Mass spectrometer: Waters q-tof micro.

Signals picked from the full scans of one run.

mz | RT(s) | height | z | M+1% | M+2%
737.267 | 35 | 1.5e3 | - | - | -
170.082 | 35 | 1.4e3 | - | - | -
132.102 | 35 | 2.1e3 | - | - | -
737.284 | 35 | 1.5e3 | - | - | -
585.375 | 35 | 2.3e3 | 1 | 35 | -
362.754 | 36 | 1.6e3 | - | - | -
288.218 | 36 | 2.8e3 | - | - | -
226.181 | 36 | 2.0e3 | - | - | -
362.761 | 36 | 2.2e3 | 2 | 41 | -
485.358 | 37 | 9.8e3 | 1 | 27 | -
120.081 | 37 | 3.1e3 | - | - | -
243.183 | 37 | 4.1e3 | 2 | 40 | -
486.360 | 37 | 2.7e3 | - | - | -
102.092 | 37 | 1.5e3 | - | - | -
302.197 | 38 | 3.3e3 | 1 | 21 | -
193.138 | 38 | 2.7e3 | 2 | 25 | -
186.222 | 38 | 2.2e3 | 1 | 22 | -
266.151 | 39 | 1.4e3 | - | - | -
171.149 | 39 | 9.0e3 | - | - | -
250.178 | 39 | 3.6e3 | - | - | -
228.196 | 39 | 3.0e3 | 1 | 15 | -
175.149 | 39 | 2.2e3 | - | - | -
434.780 | 39 | 1.4e3 | - | - | -
415.211 | 41 | 4.3e3 | 1 | 26 | 6
460.272 | 41 | 1.9e3 | 1 | 31 | -
119.085 | 41 | 1.7e3 | - | - | -
471.306 | 41 | 5.1e3 | 1 | 34 | -
453.170 | 41 | 1.5e3 | - | - | -
425.134 | 41 | 1.6e3 | 1 | 30 | -
460.267 | 42 | 1.7e3 | - | - | -
768.536 | 42 | 2.0e3 | 1 | 55 | -
381.251 | 44 | 3.2e3 | 1 | 31 | -
365.277 | 44 | 2.3e3 | - | - | -
240.232 | 45 | 5.3e3 | 1 | 16 | -
343.295 | 45 | 3.0e3 | 1 | 30 | -
370.296 | 45 | 2.5e3 | - | - | -
478.322 | 46 | 2.1e3 | 1 | 42 | -
376.775 | 46 | 1.6e3 | - | - | -
280.138 | 46 | 2.3e3 | 1 | 15 | -
386.162 | 47 | 2.0e3 | - | - | -
200.237 | 47 | 1.7e3 | - | - | -
551.283 | 47 | 1.4e3 | - | - | -
435.295 | 47 | 6.9e3 | 1 | 33 | -
452.322 | 48 | 1.1e4 | 1 | 28 | -
317.196 | 48 | 8.4e3 | - | - | -
457.277 | 48 | 1.9e3 | 1 | 26 | -
505.223 | 48 | 6.9e3 | 1 | 36 | 8
550.281 | 48 | 3.2e3 | - | - | -
480.349 | 48 | 2.0e3 | - | - | -
318.199 | 48 | 1.4e3 | - | - | -
441.787 | 49 | 2.2e3 | 2 | 48 | -
214.252 | 50 | 2.6e3 | - | - | -
526.361 | 50 | 6.2e3 | 1 | 27 | -
214.254 | 50 | 2.6e3 | - | - | -
351.244 | 50 | 1.9e3 | 3 | 90 | -
543.180 | 50 | 1.7e3 | 1 | 36 | 23
363.312 | 51 | 1.9e3 | - | - | -
526.861 | 51 | 3.8e3 | 1 | 16 | -
692.259 | 51 | 2.8e3 | - | - | -
699.360 | 51 | 1.9e3 | 1 | 23 | -
274.274 | 51 | 1.6e3 | - | - | -
653.301 | 51 | 4.6e3 | 1 | 34 | 13
230.248 | 51 | 2.6e3 | - | - | -
424.364 | 51 | 2.0e3 | - | - | -
697.334 | 51 | 1.5e3 | - | - | -
407.336 | 51 | 1.4e3 | - | - | -
670.327 | 52 | 9.5e3 | 1 | 37 | -
691.257 | 52 | 7.8e3 | - | - | -
698.355 | 52 | 4.5e3 | - | - | -
512.416 | 52 | 3.5e3 | 1 | 24 | -
711.352 | 52 | 2.7e3 | 1 | 52 | -
556.444 | 52 | 1.9e3 | 1 | 38 | -
468.388 | 52 | 3.6e3 | 1 | 28 | -
675.281 | 52 | 2.0e3 | 1 | 44 | -
372.309 | 52 | 3.1e3 | 1 | 22 | -
697.350 | 52 | 1.4e3 | - | - | -
600.466 | 52 | 1.8e3 | 1 | 21 | -
372.316 | 54 | 3.1e3 | - | - | -
371.325 | 54 | 2.4e3 | - | - | -
301.141 | 54 | 4.7e3 | 1 | 21 | 3
268.263 | 54 | 2.7e3 | - | - | -
409.280 | 54 | 1.5e3 | - | - | -
399.330 | 55 | 3.7e3 | 1 | 19 | -
150.027 | 55 | 1.4e3 | - | - | -
448.341 | 56 | 3.8e3 | 1 | 35 | -
369.169 | 56 | 3.0e3 | 1 | 35 | -
105.070 | 56 | 2.1e3 | 1 | 8 | -
249.112 | 56 | 1.9e3 | 1 | 19 | -
534.284 | 56 | 5.3e3 | 1 | 36 | -
494.323 | 56 | 2.3e3 | - | - | -
544.338 | 56 | 1.7e3 | 1 | 38 | -
228.268 | 57 | 4.8e3 | 1 | 17 | -
424.342 | 58 | 3.7e3 | 1 | 29 | 7
332.331 | 59 | 3.8e3 | - | - | -
520.338 | 60 | 2.2e3 | 1 | 31 | -
185.117 | 62 | 2.3e3 | - | - | -
445.632 | 63 | 1.6e3 | 3 | 78 | -
288.289 | 63 | 1.5e3 | - | - | -
242.284 | 63 | 1.1e4 | 1 | 18 | -
470.253 | 64 | 1.4e3 | - | - | -
452.396 | 65 | 1.5e3 | - | - | -
496.418 | 66 | 2.6e3 | - | - | -
540.444 | 66 | 1.6e3 | 1 | 30 | -
446.420 | 66 | 3.2e3 | 1 | 23 | -
732.542 | 66 | 2.0e3 | - | - | -
732.550 | 67 | 1.9e3 | - | - | -
466.329 | 67 | 1.5e3 | - | - | -
688.520 | 68 | 2.9e3 | - | - | -
504.460 | 68 | 2.1e3 | 1 | 36 | -
338.341 | 68 | 1.6e3 | - | - | -
280.096 | 69 | 1.4e3 | - | - | -
228.233 | 69 | 4.2e3 | - | - | -
644.494 | 69 | 3.7e3 | - | - | -
228.230 | 69 | 2.8e3 | - | - | -
523.360 | 69 | 1.8e3 | - | - | -
600.466 | 70 | 4.3e3 | - | - | -
296.294 | 70 | 1.5e3 | - | - | -
399.357 | 70 | 1.7e3 | - | - | -
601.470 | 70 | 1.6e3 | 1 | 25 | -
572.450 | 71 | 1.6e3 | 1 | 28 | -
556.441 | 71 | 4.5e3 | 1 | 39 | -
104.107 | 72 | 1.9e3 | - | - | -
390.277 | 72 | 1.4e3 | 1 | 24 | -
352.320 | 72 | 2.2e3 | 1 | 26 | -
512.415 | 73 | 6.3e3 | 1 | 26 | 7
434.339 | 73 | 4.1e3 | 1 | 25 | -
696.364 | 73 | 8.6e3 | 1 | 38 | 8
352.325 | 73 | 2.3e3 | 1 | 26 | -
681.344 | 73 | 8.5e3 | - | - | -
710.396 | 73 | 6.1e3 | 1 | 42 | 9
468.388 | 73 | 3.7e3 | 1 | 33 | -
451.363 | 73 | 2.6e3 | - | - | -
428.371 | 74 | 3.6e3 | - | - | -
256.300 | 75 | 3.4e3 | - | - | -
424.363 | 75 | 2.7e3 | - | - | -
360.361 | 75 | 1.8e3 | 1 | 26 | -
407.337 | 75 | 5.8e3 | - | - | -
363.311 | 76 | 6.0e3 | 1 | 25 | 8
702.542 | 76 | 1.8e3 | - | - | -
338.341 | 76 | 1.6e3 | - | - | -
702.535 | 77 | 1.5e3 | - | - | -
658.505 | 77 | 1.7e3 | - | - | -
480.344 | 78 | 7.5e3 | 1 | 35 | -
396.253 | 78 | 1.4e3 | - | - | -
658.511 | 79 | 1.9e3 | 1 | 47 | -
338.339 | 79 | 1.6e3 | - | - | -
319.284 | 79 | 2.9e3 | 1 | 26 | -
614.484 | 80 | 2.4e3 | 1 | 35 | -
374.363 | 81 | 9.5e3 | 1 | 23 | -
482.360 | 81 | 6.4e3 | 1 | 32 | -
570.459 | 81 | 3.0e3 | 1 | 26 | -
270.316 | 82 | 1.2e4 | 1 | 16 | 3
621.309 | 83 | 3.5e3 | 1 | 32 | -
508.372 | 83 | 1.9e3 | - | - | -
526.430 | 83 | 2.8e3 | 1 | 29 | -
669.366 | 83 | 1.5e3 | - | - | -
104.107 | 84 | 3.3e3 | - | - | -
545.408 | 85 | 3.5e3 | 1 | 31 | -
482.404 | 85 | 2.7e3 | 1 | 27 | -
863.596 | 85 | 2.6e3 | 2 | 86 | -
1164.786 | 85 | 2.2e3 | 1 | 41 | -
563.664 | 85 | 7.1e3 | 1 | 7 | -
582.392 | 85 | 3.9e3 | 2 | 62 | -
563.802 | 85 | 3.2e3 | - | - | -
563.634 | 85 | 2.6e3 | - | - | -
866.603 | 85 | 2.4e3 | 2 | 136 | -
301.186 | 85 | 2.8e3 | 2 | 28 | -
1182.312 | 85 | 1.5e3 | - | - | -
1149.313 | 85 | 1.4e3 | - | - | -
1163.789 | 85 | 3.5e3 | - | - | -
653.387 | 87 | 5.7e3 | 1 | 36 | -
421.352 | 87 | 2.2e3 | 1 | 26 | -
474.452 | 88 | 8.4e3 | 1 | 29 | 8
428.375 | 88 | 8.0e3 | 1 | 26 | -
532.494 | 88 | 6.2e3 | 1 | 32 | 9
377.327 | 88 | 3.1e3 | 1 | 32 | -
454.389 | 89 | 1.5e3 | - | - | -
603.373 | 89 | 1.6e3 | - | - | -
333.302 | 90 | 1.5e3 | - | - | -
628.499 | 91 | 1.5e3 | 1 | 38 | 13
326.307 | 92 | 2.8e3 | 1 | 25 | -
251.238 | 92 | 2.4e3 | 1 | 29 | -
427.390 | 93 | 1.4e3 | - | - | -
584.473 | 93 | 1.8e3 | - | - | -
436.355 | 94 | 5.0e3 | - | - | -
256.263 | 94 | 3.0e3 | - | - | -
104.107 | 94 | 1.4e3 | - | - | -
430.389 | 95 | 9.8e3 | - | - | -
550.389 | 95 | 1.6e3 | - | - | -
540.447 | 95 | 2.3e3 | 1 | 25 | -
406.293 | 96 | 3.3e3 | 1 | 25 | -
208.169 | 96 | 1.4e3 | - | - | -
362.304 | 97 | 3.9e3 | - | - | -
210.186 | 97 | 3.8e3 | - | - | -
147.117 | 97 | 2.1e3 | 1 | 13 | -
131.086 | 97 | 1.8e3 | - | - | -
135.118 | 97 | 1.4e3 | - | - | -
220.167 | 97 | 1.4e3 | - | - | -
121.101 | 97 | 1.4e3 | - | - | -
221.176 | 97 | 8.6e3 | - | - | -
